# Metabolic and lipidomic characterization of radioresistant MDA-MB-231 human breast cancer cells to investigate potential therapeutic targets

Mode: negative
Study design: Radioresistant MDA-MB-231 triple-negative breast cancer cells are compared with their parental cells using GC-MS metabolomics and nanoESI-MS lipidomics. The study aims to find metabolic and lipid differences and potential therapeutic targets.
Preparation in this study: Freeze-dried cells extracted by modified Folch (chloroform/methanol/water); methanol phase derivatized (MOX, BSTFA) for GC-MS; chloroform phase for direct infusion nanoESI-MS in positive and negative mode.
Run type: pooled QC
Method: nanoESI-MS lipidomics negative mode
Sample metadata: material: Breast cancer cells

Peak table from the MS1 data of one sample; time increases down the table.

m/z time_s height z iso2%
611.9 102 5.1e3 - -
607.2 102 4.7e3 - -
836.5 102 4.4e3 - -
805.5 102 3.9e3 - -
1038.7 102 3.4e3 - -
642.0 102 3.0e3 - -
507.1 102 2.9e3 - -
913.6 102 2.8e3 - -
759.5 102 6.6e3 - -
611.0 102 6.4e3 - -
861.6 102 4.9e3 1 -
634.5 102 3.5e3 - -
844.5 102 3.4e3 1 -
819.6 102 3.3e3 - -
716.6 102 3.2e3 - -
816.5 102 3.1e3 - -
509.1 103 7.1e3 - -
592.8 103 3.6e3 - -
775.6 103 3.6e3 - -
834.9 103 3.2e3 - -
568.8 103 2.8e3 - -
576.1 103 4.6e3 - -
1089.5 103 3.2e3 - -
818.4 103 6.6e3 - -
609.4 103 6.1e3 - -
579.2 103 3.9e3 - -
883.5 103 3.7e3 - -
558.2 103 5.3e3 - -
630.9 103 4.5e3 - -
615.3 103 4.4e3 - -
834.4 103 4.3e3 - -
746.6 103 3.7e3 - -
773.5 103 2.8e3 - -
565.7 103 6.7e3 - -
718.6 103 5.9e3 - -
774.5 103 3.8e3 - -
750.5 103 3.6e3 - -
581.0 103 3.6e3 - -
722.5 103 3.5e3 - -
820.4 103 3.0e3 - -
1111.7 103 2.9e3 - -
568.2 103 7.4e3 - -
538.1 103 6.3e3 - -
609.7 103 5.6e3 - -
580.1 103 4.8e3 - -
888.7 103 4.7e3 - -
784.2 103 4.6e3 - -
789.9 103 4.1e3 - -
618.1 103 4.0e3 - -
600.0 103 4.0e3 - -
1065.7 103 3.6e3 - -
1012.6 103 3.3e3 - -
533.1 103 3.2e3 - -
612.9 103 5.8e3 - -
863.6 103 5.4e3 - -
598.4 103 3.9e3 - -
1039.7 103 3.6e3 - -
549.2 103 3.2e3 - -
599.2 103 3.2e3 - -
567.1 103 6.0e3 - -
588.0 103 5.2e3 - -
819.4 103 4.7e3 - -
632.2 103 4.0e3 - -
719.5 103 3.6e3 - -
550.4 103 3.6e3 - -
911.6 103 2.8e3 - -
556.0 103 2.8e3 - -
592.1 104 6.4e3 1 -
766.6 104 4.4e3 - -
835.9 104 3.8e3 - -
804.5 104 3.3e3 - -
811.4 104 3.2e3 - -
551.4 104 3.1e3 - -
1064.8 104 3.7e3 - -
693.6 104 3.4e3 - -
615.1 104 3.4e3 - -
764.5 104 2.9e3 - -
802.5 104 2.8e3 - -
612.3 104 5.7e3 - -
748.8 104 4.9e3 1 -
617.1 104 4.5e3 - -
510.7 104 3.6e3 - -
883.6 104 3.2e3 1 -
1093.7 104 2.8e3 - -
576.1 104 5.1e3 - -
593.2 104 3.8e3 - -
577.3 104 3.7e3 - -
632.9 104 3.7e3 - -
774.5 104 3.4e3 - -
792.4 104 2.9e3 - -
608.4 104 7.0e3 - -
616.7 104 4.4e3 - -
605.0 104 2.9e3 - -
745.6 104 2.8e3 - -
580.4 104 5.9e3 - -
784.9 104 5.9e3 - -
576.3 104 5.2e3 - -
719.6 104 4.1e3 - -
632.2 104 3.5e3 - -
1054.3 104 3.4e3 - -
